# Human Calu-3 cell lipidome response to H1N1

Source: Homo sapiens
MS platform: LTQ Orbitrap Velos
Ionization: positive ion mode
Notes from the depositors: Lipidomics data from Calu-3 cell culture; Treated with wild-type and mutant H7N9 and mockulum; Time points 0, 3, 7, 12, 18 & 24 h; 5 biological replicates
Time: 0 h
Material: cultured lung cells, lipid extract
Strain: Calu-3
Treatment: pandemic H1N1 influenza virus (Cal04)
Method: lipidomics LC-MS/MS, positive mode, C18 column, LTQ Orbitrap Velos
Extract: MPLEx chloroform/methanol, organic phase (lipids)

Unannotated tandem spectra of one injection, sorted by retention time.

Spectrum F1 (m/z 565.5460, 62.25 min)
No.,质荷比,相对强度
1,290.3616,100
2,309.3806,86
3,308.3712,74
4,335.2372,53
5,289.1941,48
6,509.3676,41
7,321.3141,39
8,537.4662,34
9,150.0922,26
10,313.9342,26
11,547.6282,24
12,136.0471,20
13,206.1798,19
14,507.6005,17
15,138.0311,16
16,441.2171,16
17,323.3577,16
18,277.0898,16

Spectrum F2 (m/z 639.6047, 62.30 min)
No.,质荷比,相对强度
1,639.6044,100
2,311.2988,34
3,284.3312,26
4,387.4361,20
5,621.6894,17
6,283.3211,17
7,415.4930,12
8,355.3096,10
9,327.8389,7
10,595.4411,7
11,581.5928,5
12,622.3644,4
13,416.4074,3
14,263.3038,3
15,345.3455,2

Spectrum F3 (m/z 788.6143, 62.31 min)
No.,质荷比,相对强度
1,184.0462,100
2,664.7593,46
3,732.4497,32
4,505.1812,26
5,733.3569,22
6,185.1069,21
7,731.6409,18
8,463.2851,18
9,603.7001,13
10,668.6639,13
11,647.6362,7
12,532.4307,7
13,729.6089,6
14,786.2756,5
15,503.2515,5

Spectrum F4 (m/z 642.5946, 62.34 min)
No.,质荷比,相对强度
1,625.5656,100
2,607.6151,65
3,642.5926,43
4,624.5984,42
5,341.2888,29
6,342.2757,22
7,343.3177,18
8,340.3655,17
9,369.3411,16
10,537.6688,10
11,339.3217,10
12,383.3791,10
13,606.5048,8
14,495.5568,5
15,313.3883,4

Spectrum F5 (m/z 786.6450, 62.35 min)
No.,质荷比,相对强度
1,184.1320,100
2,731.3716,78
3,488.3029,55
4,462.2691,46
5,727.7107,42
6,768.7118,37
7,770.3320,28
8,422.1065,24
9,393.3902,24
10,522.4398,23
11,702.6584,23
12,757.3784,21
13,782.8794,18
14,391.3866,17
15,693.3728,15
16,769.3726,14
17,641.0357,12
18,423.3386,9

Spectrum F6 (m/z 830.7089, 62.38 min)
No.,质荷比,相对强度
1,787.6191,100
2,489.2450,75
3,184.1279,54
4,491.4076,49
5,605.5223,43
6,771.6512,32
7,492.4542,28
8,535.1005,26
9,490.2860,25
10,770.6938,24
11,547.4327,20
12,463.1875,20
13,798.9739,18
14,707.7434,18
15,812.8079,16
16,518.4771,16
17,562.2188,11
18,442.2058,10

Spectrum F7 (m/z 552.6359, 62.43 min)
No.,质荷比,相对强度
1,496.2688,100
2,497.3719,11
3,495.4407,10

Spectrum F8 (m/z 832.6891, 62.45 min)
No.,质荷比,相对强度
1,789.5671,100
2,792.2902,65
3,708.4659,44
4,576.6877,39
5,800.5330,38
6,184.2047,37
7,795.9003,34
8,304.1721,32
9,486.3788,28
10,773.5898,27
11,814.6791,26
12,740.7755,21
13,205.9507,20
14,185.0033,19
15,617.6434,16
16,227.9023,16
17,573.6744,16
18,592.4976,16

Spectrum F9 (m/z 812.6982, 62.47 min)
No.,质荷比,相对强度
1,753.5592,100
2,184.1051,27
3,627.6923,17
4,605.5212,15
5,794.7819,14
6,752.7821,12
7,754.2094,11
8,714.5997,10
9,725.5222,10
10,632.9003,10
11,207.9563,8
12,629.5319,6
13,488.4359,5
14,715.7825,5

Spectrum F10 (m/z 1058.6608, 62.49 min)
No.,质荷比,相对强度
1,1040.8281,100
2,426.2256,53
3,390.0961,33
4,1041.8987,30
5,1022.8041,29
6,1035.5874,28
7,442.0460,27
8,776.7560,27
9,807.6448,26
10,774.5194,24
11,615.3300,22
12,1000.8457,22
13,330.8409,21
14,1020.8291,20
15,453.0269,20
16,839.7388,18
17,425.0128,18
18,998.7273,18

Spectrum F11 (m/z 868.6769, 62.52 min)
No.,质荷比,相对强度
1,809.7340,100
2,183.9640,100
3,786.5237,95
4,850.7875,65
5,745.6713,64
6,490.3497,48
7,831.2683,38
8,859.2029,36
9,838.2922,32
10,492.3549,31
11,585.2326,30
12,489.3810,30
13,745.0481,29
14,633.5774,29
15,767.8804,26
16,553.3021,26
17,794.6389,24
18,705.7983,24

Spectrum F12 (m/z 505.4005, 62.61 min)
No.,质荷比,相对强度
1,473.3431,100
2,313.3729,82
3,282.0651,36
4,446.4313,24
5,200.9527,22
6,445.2620,13

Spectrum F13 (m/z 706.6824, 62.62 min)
No.,质荷比,相对强度
1,184.0730,100
2,580.3629,7

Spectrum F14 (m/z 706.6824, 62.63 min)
No.,质荷比,相对强度
1,706.6912,100
2,580.3927,67
3,184.0043,46
4,565.5697,22
5,579.4240,19
6,688.5239,10
7,689.5522,8
8,648.7412,7
9,581.4471,6
10,646.5320,4
11,630.6562,4
12,454.1664,4
13,453.3365,3

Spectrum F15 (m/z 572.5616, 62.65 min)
No.,质荷比,相对强度
1,556.3746,100
2,561.3353,56
3,233.2679,53
4,275.2239,43
5,510.4628,42
6,274.1125,40
7,263.3079,38
8,544.5247,38
9,491.3804,34
10,530.2909,33
11,237.1932,33
12,304.2081,31
13,183.9777,31
14,443.4158,30
15,335.2708,28
16,564.1403,28
17,546.1085,26
18,554.2640,24

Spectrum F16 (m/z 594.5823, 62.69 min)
No.,质荷比,相对强度
1,576.3642,100
2,328.3059,65
3,319.2864,55
4,538.3150,52
5,548.2344,50
6,561.4328,48
7,283.1631,46
8,311.3486,41
9,401.0828,36
10,261.2202,34
11,559.7634,33
12,536.2978,31
13,400.0426,30
14,297.3553,25
15,586.1276,21
16,533.8744,20
17,191.1382,19
18,269.2090,18

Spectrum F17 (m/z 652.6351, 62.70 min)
No.,质荷比,相对强度
1,311.2940,100
2,297.2783,92
3,327.1732,13
4,557.7653,10
5,133.0859,9
6,206.9593,9
7,200.7751,9
8,286.2781,9
9,334.3853,8
10,531.1110,7
11,343.3538,7
12,317.3664,7
13,280.3391,7
14,109.8700,7
15,309.9942,7
16,160.0298,6
17,301.1798,6
18,329.0413,6

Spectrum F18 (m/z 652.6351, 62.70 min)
No.,质荷比,相对强度
1,652.6312,100
2,634.6122,52
3,311.2692,49
4,297.3176,38
5,635.4772,38
6,636.4603,9
7,283.3436,6
8,341.3088,4
9,342.3681,4
10,309.2773,4
11,327.0172,4
12,616.6398,4
13,369.4028,4
14,397.3174,3
15,325.2411,3
16,592.6577,3
17,312.3423,3
18,625.6791,3

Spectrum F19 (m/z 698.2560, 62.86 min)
No.,质荷比,相对强度
1,311.2942,100
2,221.0841,100
3,312.2976,86
4,225.0425,77
5,149.0447,56
6,239.0947,46
7,299.0616,38
8,295.1029,35
9,281.0508,33
10,369.1217,17
11,167.0553,13
12,313.3013,9
13,355.0691,8
14,313.1136,7
15,207.0316,5
16,209.0111,5
17,227.0219,4

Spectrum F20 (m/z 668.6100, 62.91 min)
No.,质荷比,相对强度
1,311.2655,100
2,312.2436,81
3,650.6326,45
4,283.2140,33
5,313.3291,31
6,651.6208,16
7,633.6260,9
8,329.1413,6
9,327.3338,6
10,357.4088,5
11,610.5214,5
12,625.4875,5
13,297.3586,4

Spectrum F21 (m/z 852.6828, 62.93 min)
No.,质荷比,相对强度
1,793.6323,100
2,184.0880,95
3,835.0034,36
4,754.6504,25
5,792.7733,23
6,184.9680,22
7,823.1958,21
8,670.6093,20
9,669.7252,19
10,803.7749,18
11,824.0454,16
12,809.7257,15
13,765.6844,13
14,729.7277,12
15,535.3434,11
16,711.5973,10
17,718.3046,8
18,668.6885,8

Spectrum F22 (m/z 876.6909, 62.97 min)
No.,质荷比,相对强度
1,184.0212,100
2,817.6947,84
3,693.5707,58
4,735.7472,57
5,858.7670,43
6,493.4525,42
7,789.5433,36
8,492.3965,33
9,833.5342,32
10,846.6189,25
11,818.8241,25
12,465.2703,20
13,564.4548,17
14,706.6174,16
15,821.5801,16
16,859.7991,16
17,463.4839,16
18,694.7422,15

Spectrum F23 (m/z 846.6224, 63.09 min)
No.,质荷比,相对强度
1,184.0731,100
2,787.5609,18
3,146.9817,16
4,663.5672,12
5,185.0767,6
6,641.5851,5
7,186.0775,4

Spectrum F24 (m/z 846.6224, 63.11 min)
No.,质荷比,相对强度
1,787.6862,100
2,838.2014,6
3,441.2972,5
4,829.0217,5
5,583.4937,4
6,506.4532,4

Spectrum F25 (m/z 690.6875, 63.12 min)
No.,质荷比,相对强度
1,184.0140,100
2,672.5463,94
3,565.4047,68
4,673.5069,58
5,579.4788,37
6,616.6752,20
7,549.4772,17
8,630.3682,17
9,453.3393,12
10,265.2640,12
11,654.7175,11
12,349.2713,10
13,632.6309,10
14,351.3979,10
15,551.6230,10
16,406.4085,9
17,450.3618,9
18,633.5121,9

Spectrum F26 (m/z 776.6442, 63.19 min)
No.,质荷比,相对强度
1,183.9973,100
2,184.9993,25
3,186.0468,12
4,635.7522,4
5,652.7532,4

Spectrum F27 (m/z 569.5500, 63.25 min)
No.,质荷比,相对强度
1,551.6730,100
2,533.1217,97
3,513.7828,74
4,471.5271,74
5,451.1015,70
6,457.4342,60
7,285.1100,48
8,367.3820,45
9,429.0035,44
10,430.3546,44
11,552.4633,42
12,567.3835,36
13,511.0671,35
14,556.2906,30
15,553.2249,26
16,285.7845,26
17,326.1838,25
18,469.4426,23

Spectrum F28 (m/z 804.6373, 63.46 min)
No.,质荷比,相对强度
1,663.6506,100
2,184.0327,22
3,680.6537,12
4,786.7201,10
5,662.6858,10
6,619.7188,8
7,661.7273,7
8,761.6660,7

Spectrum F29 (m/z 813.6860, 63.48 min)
No.,质荷比,相对强度
1,184.0240,100
2,754.6710,23
3,795.7227,16
4,715.6783,7
5,628.5182,7
6,606.6311,6
7,726.6215,5
8,207.9840,5

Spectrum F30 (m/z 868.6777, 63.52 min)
No.,质荷比,相对强度
1,825.6530,100
2,184.0444,65
3,849.9611,52
4,808.5035,49
5,503.3847,36
6,502.2327,29
7,452.2444,26
8,838.4756,25
9,587.3458,23
10,744.9067,21
11,544.2615,20
12,781.6200,20
13,746.4290,18
14,809.6874,16
15,836.7965,16
16,727.9182,15
17,745.6295,14
18,543.3054,14

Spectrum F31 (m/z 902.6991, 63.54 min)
No.,质荷比,相对强度
1,184.0239,100
2,843.6381,39
3,842.6842,21
4,859.7863,17
5,884.3019,17
6,761.7173,16
7,885.1238,12
8,493.4135,8
9,719.7354,8
10,492.5345,7
11,465.3552,7
12,717.7782,6
13,871.9320,5
14,591.6106,5
15,592.5240,5
16,618.6208,4
17,886.1505,4

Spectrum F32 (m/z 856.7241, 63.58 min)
No.,质荷比,相对强度
1,813.6980,100
2,838.8887,36
3,797.6230,31
4,839.9443,29
5,184.0171,26
6,815.0671,26
7,715.7437,26
8,771.7191,14
9,550.7821,13
10,849.7971,12
11,826.9200,11
12,530.3417,10
13,822.6079,10
14,796.7076,9
15,838.2007,9
16,800.5790,9
17,599.6027,9
18,572.3546,8

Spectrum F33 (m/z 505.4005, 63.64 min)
No.,质荷比,相对强度
1,490.2689,100
2,379.0666,82
3,291.1328,58
4,487.2336,57
5,377.2083,43

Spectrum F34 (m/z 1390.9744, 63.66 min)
No.,质荷比,相对强度
1,1373.0525,100
2,1372.2496,90
3,1276.4200,82
4,1181.2268,76
5,737.9199,75
6,1312.9060,72
7,504.3999,66
8,1333.3359,64
9,1050.1340,64
10,1336.3547,58
11,1020.4427,49
12,682.2768,44
13,1141.8496,42
14,1329.9475,38
15,686.4016,38
16,997.3788,38
17,775.8775,36
18,1373.9432,35

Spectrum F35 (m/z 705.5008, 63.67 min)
No.,质荷比,相对强度
1,579.3586,100
2,453.2182,84
3,705.5000,61
4,327.0775,40
5,184.0729,24

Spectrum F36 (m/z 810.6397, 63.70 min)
No.,质荷比,相对强度
1,184.0730,100
2,146.9816,80
3,751.5631,56
4,605.5969,24
5,264.2680,20
6,207.9979,17
7,627.5122,16
8,363.2893,12
9,627.5975,11
10,337.2739,10
11,419.3518,9
12,391.3211,8
13,810.6395,7
14,605.5173,7
15,95.0856,5

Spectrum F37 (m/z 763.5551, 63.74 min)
No.,质荷比,相对强度
1,184.0338,100
2,665.6362,26
3,639.7520,24
4,185.0105,17
5,617.6721,12
6,745.3512,6
7,578.6918,4

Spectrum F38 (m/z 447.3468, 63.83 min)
No.,质荷比,相对强度
1,289.1223,100
2,141.0247,79
3,307.2354,35
4,85.0898,11
5,99.0961,11
6,148.9735,6

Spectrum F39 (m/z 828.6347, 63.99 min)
No.,质荷比,相对强度
1,184.1228,100
2,687.7585,55
3,185.0877,17
4,769.6855,16
5,740.7087,11
6,798.6393,11
7,186.0802,9
8,766.9902,6
9,576.6502,6
10,545.3055,6
11,810.8522,5
12,786.5983,5
13,546.6358,5
14,574.7314,5
15,768.5916,5
16,819.1638,5
17,591.8312,5
18,540.6583,4

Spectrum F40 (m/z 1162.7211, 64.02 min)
No.,质荷比,相对强度
1,1145.1541,100
2,639.3615,44
3,1118.5416,42
4,1143.0857,40
5,838.8370,32
6,878.7970,32
7,1102.9537,31
8,1119.8237,27
9,633.8784,23
10,640.5533,22
11,859.6879,20
12,1020.7313,20
13,1121.7465,18
14,544.2087,18
15,824.5216,18
16,1126.8976,18
17,1116.2343,17
18,492.3990,17

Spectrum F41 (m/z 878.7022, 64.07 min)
No.,质荷比,相对强度
1,878.6910,100
2,695.6667,50
3,819.6768,36
4,860.8700,21
5,184.0264,15
6,869.4800,8
7,820.4722,6
8,696.6348,4
9,818.6635,4
10,614.5347,4
11,725.6837,3
12,780.7437,2
13,639.5350,2
14,596.5369,2
15,638.2250,2
16,562.4600,2
17,792.3899,2
18,777.5220,2

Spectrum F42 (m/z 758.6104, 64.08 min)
No.,质荷比,相对强度
1,758.6166,100
2,184.1524,23
3,722.6875,12
4,634.5688,11
5,635.6597,9
6,712.7877,8
7,699.5731,7
8,741.6969,7
9,750.8303,6
10,737.5579,6
11,727.0021,5
12,739.7013,4
13,364.3956,4
14,570.7689,4
15,657.6990,3
16,698.5525,3
17,752.7062,3
18,479.3743,3

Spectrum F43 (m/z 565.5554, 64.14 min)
No.,质荷比,相对强度
1,309.2482,100
2,291.3329,40
3,253.2124,31
4,239.1947,26
5,197.2472,23
6,127.1220,14
7,169.2203,12
8,183.2379,12
9,154.9843,11
10,308.2161,9
11,297.2978,8
12,546.5219,7
13,141.0955,6
14,281.2025,6
15,111.1116,6
16,323.2647,5
17,547.1288,5
18,464.2949,4

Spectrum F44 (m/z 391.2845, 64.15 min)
No.,质荷比,相对强度
1,373.2433,100
2,294.3046,87
3,279.1448,85
4,299.3052,74
5,317.3312,72
6,374.2893,33
7,187.0852,20
8,135.0649,19
9,265.1864,19
10,263.9306,16
11,335.2252,15
12,179.1689,13
13,363.0710,12
14,132.9715,12
15,149.0557,11
16,297.1920,11
17,167.0728,10
18,161.1362,9

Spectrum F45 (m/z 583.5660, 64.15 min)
No.,质荷比,相对强度
1,558.2903,100
2,565.4467,79
3,566.1362,70
4,549.5404,59
5,503.5391,54
6,523.5263,51
7,527.2422,39
8,581.0437,30
9,298.3434,26
10,348.0832,25
11,371.0720,22
12,313.2861,20
13,205.9866,16
14,455.4115,14
15,166.0393,13
16,401.0286,11
17,556.8079,11
18,199.1298,10

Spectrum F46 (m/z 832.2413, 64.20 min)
No.,质荷比,相对强度
1,355.0698,100
2,221.0841,43
3,299.0613,41
4,149.0447,35
5,281.0508,34
6,359.0281,24
7,285.0093,23
8,415.0364,22
9,239.0947,21
10,225.0425,18
11,341.0174,15
12,344.9762,10
13,184.0730,10
14,167.0553,8
15,400.9839,8
16,418.9951,6
17,429.0881,5

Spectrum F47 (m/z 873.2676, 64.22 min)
No.,质荷比,相对强度
1,814.6439,100
2,813.7000,97
3,688.7423,44
4,599.6029,29
5,790.7133,16
6,492.4272,14
7,854.8146,13
8,855.9537,12
9,184.1154,12
10,464.2753,11
11,493.4488,11
12,687.6621,10
13,829.8352,10
14,689.6625,9
15,574.5695,9
16,491.3141,8
17,756.2623,7
18,565.6324,6

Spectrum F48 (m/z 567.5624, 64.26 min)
No.,质荷比,相对强度
1,309.2641,100
2,310.3436,86
3,169.2206,48
4,253.2843,47
5,311.2506,42
6,155.1612,37
7,298.2734,33
8,254.2921,33
9,183.1647,32
10,197.1798,28
11,291.3351,26
12,170.1293,25
13,156.1294,22
14,184.1501,20
15,141.0761,18
16,127.1148,16
17,293.3325,13
18,299.2423,13

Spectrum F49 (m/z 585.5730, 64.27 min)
No.,质荷比,相对强度
1,567.7164,100
2,568.7293,33
3,576.1587,31
4,543.2479,26
5,567.0140,24
6,313.2896,22
7,371.3085,20
8,533.6787,18
9,561.0016,14
10,503.3891,14
11,337.3474,10
12,361.1968,10
13,216.2272,9
14,372.2586,9
15,455.2840,9
16,565.7221,9
17,249.2847,9
18,151.0683,8

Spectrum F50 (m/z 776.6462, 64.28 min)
No.,质荷比,相对强度
1,184.0148,100
2,184.9561,19
3,591.7595,11
4,185.9789,7
5,652.6132,7
6,593.7545,4

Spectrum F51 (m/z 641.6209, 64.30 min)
No.,质荷比,相对强度
1,641.6202,100
2,585.4561,23
3,618.2389,21
4,429.0545,16
5,623.6870,15
6,247.0276,8
7,621.5000,5
8,385.4323,3

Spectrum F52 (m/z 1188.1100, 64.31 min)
No.,质荷比,相对强度
1,1128.4857,100
2,627.4138,78
3,1170.9293,58
4,1170.1689,56
5,794.8267,47
6,1178.8949,38
7,1004.6769,38
8,1131.9412,30
9,836.6917,29
10,780.6019,27
11,1000.2020,25
12,792.7660,24
13,898.5258,24
14,919.0974,21
15,927.9651,21
16,879.7144,21
17,826.9401,19
18,839.5736,19

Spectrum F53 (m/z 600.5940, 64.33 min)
No.,质荷比,相对强度
1,263.2628,100
2,582.8342,66
3,265.2247,54
4,583.6357,36
5,177.1343,36
6,527.6951,34
7,319.2268,26
8,564.4105,22
9,283.2657,22
10,250.2765,20
11,555.2009,19
12,217.2612,17
13,191.1619,16
14,320.2096,16
15,279.3478,16
16,175.1464,15
17,330.1035,15
18,544.6152,14

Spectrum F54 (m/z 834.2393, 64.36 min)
No.,质荷比,相对强度
1,355.0697,100
2,221.0842,63
3,357.0665,62
4,149.0447,58
5,299.0616,58
6,356.0701,45
7,281.0506,39
8,285.0088,34
9,225.0424,30
10,239.0947,27
11,359.0269,23
12,300.0617,22
13,184.0727,19
14,341.0155,19
15,301.0580,18
16,222.0852,17
17,283.0488,15
18,282.0536,13

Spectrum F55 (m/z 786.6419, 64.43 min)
No.,质荷比,相对强度
1,392.2916,100
2,184.0088,70
3,768.7136,29
4,395.4268,27
5,364.2829,19
6,474.4500,11
7,423.4535,11
8,420.4137,9
9,727.6429,8

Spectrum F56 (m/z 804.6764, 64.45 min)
No.,质荷比,相对强度
1,183.9879,100
2,709.4700,71
3,185.0621,25
4,680.7211,14
5,186.0017,8
6,745.5496,6
7,786.7495,5
8,761.7944,5
9,663.5818,4

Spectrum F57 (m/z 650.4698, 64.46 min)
No.,质荷比,相对强度
1,443.3135,100
2,444.3306,60
3,442.2804,53
4,594.4564,41
5,593.4335,19
6,441.3112,13
7,387.2253,7
8,386.2805,5
9,349.2691,5
10,348.2200,4

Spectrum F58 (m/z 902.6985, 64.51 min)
No.,质荷比,相对强度
1,843.6888,100
2,183.9683,75
3,842.6467,44
4,709.4138,17
5,884.8733,9
6,719.6709,6
7,520.5046,5
8,464.4306,5
9,492.4306,5
10,841.6936,5
11,592.6852,5
12,884.0095,4
13,761.6332,4

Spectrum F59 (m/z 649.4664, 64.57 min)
No.,质荷比,相对强度
1,442.3443,100
2,443.3366,90
3,593.4902,51
4,441.3211,27
5,592.5338,12
6,386.2584,11
7,387.3102,8
8,385.2802,4
9,348.3246,4

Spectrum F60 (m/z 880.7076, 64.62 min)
No.,质荷比,相对强度
1,821.6985,100
2,184.0258,84
3,862.6646,33
4,697.6746,23
5,594.6788,13
6,798.3879,13
7,185.0898,13
8,820.5175,9
9,837.7809,7
10,727.5316,7
11,524.3855,7
12,871.2041,7
13,739.7374,7
14,793.5286,6
15,642.6055,6
16,186.2092,5
17,711.3929,5
18,628.0774,5
